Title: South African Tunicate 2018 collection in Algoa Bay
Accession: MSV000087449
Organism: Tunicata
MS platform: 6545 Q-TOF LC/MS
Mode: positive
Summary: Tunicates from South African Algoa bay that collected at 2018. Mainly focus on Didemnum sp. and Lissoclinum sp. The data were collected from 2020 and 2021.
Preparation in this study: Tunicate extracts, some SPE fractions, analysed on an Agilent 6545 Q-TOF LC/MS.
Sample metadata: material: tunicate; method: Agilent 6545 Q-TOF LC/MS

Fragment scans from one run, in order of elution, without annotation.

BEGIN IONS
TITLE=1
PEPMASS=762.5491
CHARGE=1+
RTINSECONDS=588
95.086 1
146.984 2
168.063 2
184.072 33
185.076 2
285.216 1
348.282 2
621.488 1
702.445 1
703.481 2
705.438 1
706.488 1
762.549 100
END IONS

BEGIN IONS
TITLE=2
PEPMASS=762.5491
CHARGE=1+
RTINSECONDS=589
83.048 2
86.097 3
104.105 2
122.105 2
146.980 3
184.073 51
219.207 2
257.227 2
318.209 2
579.493 2
581.477 2
582.485 2
675.533 2
705.444 2
706.472 3
733.200 2
744.573 2
762.546 100
END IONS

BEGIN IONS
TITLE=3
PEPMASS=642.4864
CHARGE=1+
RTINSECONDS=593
57.071 62
79.053 36
82.027 9
85.066 79
85.100 16
95.087 100
111.081 21
119.085 62
120.040 27
123.115 49
125.040 18
168.094 25
168.111 7
169.059 42
173.097 27
184.076 27
195.115 31
210.131 81
359.224 22
376.253 10
464.215 18
END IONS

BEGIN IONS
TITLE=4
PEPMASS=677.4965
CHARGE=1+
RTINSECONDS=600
60.081 3
86.096 13
124.999 3
184.073 100
185.077 8
677.497 34
END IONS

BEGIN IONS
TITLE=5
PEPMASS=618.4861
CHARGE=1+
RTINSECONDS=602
79.054 4
187.167 4
217.191 2
227.174 1
249.145 2
261.147 2
274.256 2
275.269 4
304.226 1
306.200 1
350.230 1
479.370 1
493.356 2
555.430 1
586.494 4
618.485 100
END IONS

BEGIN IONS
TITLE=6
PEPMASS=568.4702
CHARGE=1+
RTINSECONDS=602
141.068 2
169.199 2
272.261 2
276.237 4
313.329 4
568.469 100
END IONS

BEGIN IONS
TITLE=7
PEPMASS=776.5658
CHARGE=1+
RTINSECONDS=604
184.072 3
776.565 100
END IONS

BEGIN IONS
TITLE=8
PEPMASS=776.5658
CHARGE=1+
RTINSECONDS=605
184.072 2
185.077 1
776.566 100
END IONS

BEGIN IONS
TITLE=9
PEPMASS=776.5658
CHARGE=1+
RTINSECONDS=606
184.072 1
348.286 1
776.566 100
END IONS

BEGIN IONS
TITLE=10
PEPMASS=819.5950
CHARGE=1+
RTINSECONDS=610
184.071 2
638.552 1
643.576 2
695.475 1
751.499 1
752.548 1
752.604 1
759.573 18
760.581 3
762.392 1
763.799 1
819.596 100
END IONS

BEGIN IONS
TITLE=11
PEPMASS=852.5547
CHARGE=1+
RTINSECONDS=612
71.074 5
86.096 2
91.053 3
184.070 6
396.187 7
548.311 4
554.308 1
635.421 1
647.505 4
648.507 5
669.484 17
670.497 5
671.501 1
727.464 2
759.492 1
784.529 1
784.611 2
785.590 1
786.532 5
788.540 2
793.471 12
794.214 1
794.481 3
795.473 5
795.527 8
796.498 3
822.548 7
852.552 100
END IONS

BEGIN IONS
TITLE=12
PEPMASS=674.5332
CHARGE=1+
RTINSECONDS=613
184.072 12
347.193 3
365.207 2
468.320 3
488.390 1
600.610 1
640.694 1
643.085 1
660.577 1
674.533 100
END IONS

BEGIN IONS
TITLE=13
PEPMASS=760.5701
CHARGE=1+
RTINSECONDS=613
72.083 1
86.095 3
108.080 3
111.045 1
146.979 2
184.073 8
220.169 1
291.245 1
332.289 1
333.294 1
389.150 3
436.311 1
462.311 1
493.309 1
543.406 2
547.446 1
555.430 1
577.456 1
578.490 3
582.539 2
584.307 1
600.560 1
600.601 1
621.480 1
702.478 3
703.456 1
703.480 1
760.570 100
END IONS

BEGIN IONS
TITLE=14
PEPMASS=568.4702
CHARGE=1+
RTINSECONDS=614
57.069 2
127.150 2
312.328 3
318.277 1
478.534 2
568.471 100
END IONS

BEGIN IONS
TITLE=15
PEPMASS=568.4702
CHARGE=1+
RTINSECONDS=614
71.085 79
94.025 63
139.062 41
146.103 80
275.110 47
284.235 53
298.314 19
300.292 15
304.256 19
312.321 60
313.186 7
318.286 3
335.279 25
374.301 51
551.457 33
568.469 100
END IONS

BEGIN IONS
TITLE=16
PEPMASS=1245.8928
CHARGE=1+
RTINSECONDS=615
291.223 1
552.461 1
705.527 1
757.551 1
977.648 1
1203.608 2
1244.296 3
1245.894 100
END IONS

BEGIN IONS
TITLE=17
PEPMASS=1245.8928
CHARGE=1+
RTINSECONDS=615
71.083 3
169.078 1
244.053 1
291.228 1
321.202 1
363.209 4
446.153 3
489.313 2
586.482 3
631.180 1
636.683 1
757.578 4
759.561 1
765.523 3
774.516 2
800.553 1
809.525 1
876.453 3
881.552 2
902.592 1
959.644 1
960.644 3
973.482 2
977.651 18
978.655 10
979.656 5
980.673 4
1245.892 100
END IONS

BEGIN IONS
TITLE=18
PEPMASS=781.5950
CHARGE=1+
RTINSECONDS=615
124.997 3
184.044 3
184.072 8
457.249 3
480.346 4
527.401 4
534.257 2
633.453 2
701.482 1
726.457 1
747.475 1
752.433 1
781.594 100
END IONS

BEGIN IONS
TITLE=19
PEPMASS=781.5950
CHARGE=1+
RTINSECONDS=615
67.056 4
113.061 8
124.990 4
125.003 1
146.982 4
184.073 7
211.205 5
231.061 6
245.061 5
285.146 3
293.137 8
355.189 2
374.127 8
414.211 4
479.320 4
496.202 2
601.513 2
666.567 4
693.514 1
695.519 7
696.525 6
697.523 3
721.531 4
763.591 7
764.222 2
764.595 4
766.596 2
781.594 100
END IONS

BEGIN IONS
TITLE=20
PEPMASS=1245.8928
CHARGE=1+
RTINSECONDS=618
247.964 2
1245.891 100
END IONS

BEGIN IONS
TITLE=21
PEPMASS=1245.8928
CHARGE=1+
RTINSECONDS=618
489.313 5
594.472 5
599.404 8
702.284 9
757.546 3
761.569 4
791.529 2
799.584 1
853.125 3
973.537 1
977.654 6
977.694 1
1245.892 100
END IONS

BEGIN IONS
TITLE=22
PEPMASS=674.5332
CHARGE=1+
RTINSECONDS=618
184.072 1
343.176 1
674.534 100
END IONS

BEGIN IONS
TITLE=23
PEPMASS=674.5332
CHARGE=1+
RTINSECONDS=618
86.096 23
125.000 25
128.033 12
148.071 4
154.046 9
166.059 13
184.072 32
191.894 2
213.090 6
221.150 2
322.243 3
349.197 3
404.243 3
420.338 12
435.271 4
462.390 3
472.944 2
492.436 4
598.543 2
601.533 2
638.508 2
642.510 2
643.507 6
647.547 6
656.529 1
657.526 13
658.529 4
674.533 100
END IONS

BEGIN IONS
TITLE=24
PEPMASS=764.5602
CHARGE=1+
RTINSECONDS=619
60.081 3
81.068 5
86.096 9
124.997 6
159.117 4
184.073 100
185.076 8
234.194 4
680.536 3
764.564 87
END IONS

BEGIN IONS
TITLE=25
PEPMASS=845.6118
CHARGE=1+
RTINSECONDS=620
93.068 13
95.084 20
102.090 5
209.079 7
209.132 12
225.146 14
259.032 9
342.238 19
378.074 14
389.164 15
474.310 12
520.103 8
563.378 8
621.431 5
648.424 20
663.457 12
664.442 5
665.518 17
719.935 11
764.568 6
785.589 94
786.591 100
787.600 30
811.543 6
845.609 42
END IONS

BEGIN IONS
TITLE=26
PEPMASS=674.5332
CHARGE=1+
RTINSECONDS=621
184.073 12
435.286 2
615.418 3
624.487 2
646.560 1
674.534 100
END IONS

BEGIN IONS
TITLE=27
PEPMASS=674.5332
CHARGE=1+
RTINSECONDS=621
128.029 1
184.072 13
290.248 4
395.218 1
422.271 1
435.291 2
436.286 1
588.455 4
642.501 1
647.726 1
656.520 1
657.477 3
657.536 5
658.490 1
674.533 100
END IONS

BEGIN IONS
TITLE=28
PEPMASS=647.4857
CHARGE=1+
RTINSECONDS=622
184.072 4
215.104 5
339.248 4
349.198 15
350.210 1
647.485 100
END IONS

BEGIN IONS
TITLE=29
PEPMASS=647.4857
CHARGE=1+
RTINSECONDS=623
184.071 1
449.392 1
647.485 100
END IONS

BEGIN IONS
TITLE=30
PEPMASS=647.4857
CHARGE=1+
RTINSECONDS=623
124.999 3
184.071 2
185.077 4
282.219 3
308.144 1
349.201 15
350.197 3
350.704 1
351.197 2
517.315 1
615.515 3
618.474 2
647.484 100
END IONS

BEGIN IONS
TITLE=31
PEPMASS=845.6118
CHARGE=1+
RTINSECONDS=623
184.072 6
305.157 4
360.174 3
417.243 6
443.357 6
564.384 5
663.367 4
729.442 4
769.499 5
785.590 100
786.592 69
787.599 15
799.453 6
845.609 30
END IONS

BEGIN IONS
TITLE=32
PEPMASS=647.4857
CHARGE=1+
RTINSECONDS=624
184.073 4
258.253 3
351.230 1
615.512 1
647.486 100
END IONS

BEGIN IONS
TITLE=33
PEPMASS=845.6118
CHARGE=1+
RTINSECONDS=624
184.072 10
325.269 1
515.255 1
521.404 3
624.411 1
677.485 4
718.444 3
762.504 4
777.540 4
785.581 3
785.743 3
786.592 7
787.595 2
800.630 3
845.610 100
END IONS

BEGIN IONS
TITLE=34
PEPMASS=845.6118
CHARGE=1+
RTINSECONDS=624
93.068 4
108.049 4
184.073 26
185.077 5
230.063 5
406.265 4
569.271 4
638.474 5
641.413 5
657.508 5
725.540 3
785.588 100
786.594 62
787.603 11
789.603 6
790.581 5
828.604 5
845.608 38
END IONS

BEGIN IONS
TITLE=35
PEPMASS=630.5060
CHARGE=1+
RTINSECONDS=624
72.088 4
151.069 3
181.067 9
219.098 16
224.154 4
250.181 7
303.192 3
318.272 4
321.153 7
334.268 2
336.281 9
378.296 9
388.313 4
390.300 6
391.305 4
419.336 9
420.337 4
448.341 4
474.348 4
488.369 5
489.377 9
532.395 8
591.429 2
630.503 100
END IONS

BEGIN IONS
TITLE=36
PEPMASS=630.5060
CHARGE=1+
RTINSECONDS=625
55.053 25
121.026 34
124.036 36
136.038 16
150.066 39
151.067 12
184.073 58
219.099 100
361.281 37
373.280 10
378.299 7
388.313 27
390.291 82
391.304 21
448.338 4
458.363 7
488.370 87
515.520 8
528.155 8
613.513 10
630.508 5
END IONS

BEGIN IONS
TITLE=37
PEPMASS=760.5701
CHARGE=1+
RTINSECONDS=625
67.053 1
157.045 1
184.071 2
185.037 1
210.073 1
701.445 1
702.456 1
726.617 1
760.571 100
END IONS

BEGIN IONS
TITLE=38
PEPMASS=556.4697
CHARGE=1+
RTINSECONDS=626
60.045 17
274.249 3
556.471 100
END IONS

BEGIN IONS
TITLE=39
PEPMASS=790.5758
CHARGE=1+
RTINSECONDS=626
164.955 1
184.074 1
522.344 1
749.510 1
790.581 100
END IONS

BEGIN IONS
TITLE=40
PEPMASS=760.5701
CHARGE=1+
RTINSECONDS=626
84.017 2
86.096 1
139.051 2
184.075 1
185.043 3
272.239 3
600.531 1
601.570 1
693.452 1
702.459 2
703.484 1
760.569 100
END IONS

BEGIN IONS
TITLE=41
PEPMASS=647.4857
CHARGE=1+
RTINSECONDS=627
184.072 3
470.367 1
562.454 1
647.485 100
END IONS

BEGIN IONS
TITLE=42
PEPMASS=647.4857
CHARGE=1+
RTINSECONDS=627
74.069 2
119.086 3
123.080 3
184.076 1
213.160 2
323.216 3
349.202 1
365.207 1
366.270 5
405.258 2
503.232 3
535.097 2
615.452 1
647.485 100
END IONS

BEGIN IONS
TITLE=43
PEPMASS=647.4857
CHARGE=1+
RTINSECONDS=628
99.079 5
119.083 3
149.024 5
179.089 4
184.085 4
211.097 8
211.127 1
251.161 5
277.181 3
349.198 11
390.185 3
491.391 7
535.330 3
616.471 6
647.485 100
END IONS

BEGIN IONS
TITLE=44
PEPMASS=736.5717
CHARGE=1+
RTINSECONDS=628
118.049 6
184.072 8
291.059 2
331.314 2
540.512 1
558.525 2
559.529 1
571.463 3
702.531 2
703.488 2
704.546 1
736.568 100
END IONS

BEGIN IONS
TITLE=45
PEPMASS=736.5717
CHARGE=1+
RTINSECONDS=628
85.100 4
91.057 1
98.105 3
104.104 1
184.072 4
185.073 2
187.147 1
203.053 2
227.195 1
275.257 1
276.272 1
553.480 1
558.505 1
596.462 1
599.445 1
622.489 4
659.494 1
700.543 3
718.555 1
719.524 1
734.395 3
736.568 100
END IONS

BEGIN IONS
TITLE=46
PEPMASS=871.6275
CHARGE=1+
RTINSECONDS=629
156.075 5
170.091 4
215.089 7
431.263 3
501.337 9
515.355 3
543.384 3
621.433 6
622.442 3
623.450 4
661.462 5
663.479 5
811.606 100
812.609 79
813.608 24
814.616 6
END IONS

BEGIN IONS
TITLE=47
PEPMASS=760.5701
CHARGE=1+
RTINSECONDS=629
135.115 3
146.982 2
193.057 5
420.282 2
564.387 2
571.464 1
601.550 2
615.580 3
701.453 1
702.483 1
703.283 4
703.461 1
728.819 1
760.569 100
END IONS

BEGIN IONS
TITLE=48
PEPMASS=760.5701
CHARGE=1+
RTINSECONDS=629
82.073 4
85.101 5
105.071 6
152.030 5
184.072 18
185.043 2
272.135 1
318.177 5
332.288 5
352.254 4
366.327 3
438.293 1
549.479 2
555.479 3
577.453 3
578.389 4
578.457 4
578.481 12
579.494 4
583.783 2
598.512 3
613.440 2
671.565 1
691.476 2
702.476 2
715.570 1
742.523 3
760.569 100
END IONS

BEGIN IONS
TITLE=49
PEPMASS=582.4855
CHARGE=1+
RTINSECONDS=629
60.044 6
121.102 4
181.172 3
261.183 3
283.311 1
330.280 4
339.220 4
359.274 3
378.290 8
405.350 4
582.484 100
END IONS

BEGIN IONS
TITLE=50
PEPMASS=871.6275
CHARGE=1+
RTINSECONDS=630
89.060 4
111.041 4
156.076 3
183.115 4
199.094 3
347.167 5
473.308 3
501.344 4
543.385 3
621.434 6
811.605 100
812.611 67
813.613 20
814.619 4
END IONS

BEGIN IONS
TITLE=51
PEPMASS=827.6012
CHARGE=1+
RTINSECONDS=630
184.073 18
767.581 100
768.582 56
769.585 16
770.589 5
827.598 14
END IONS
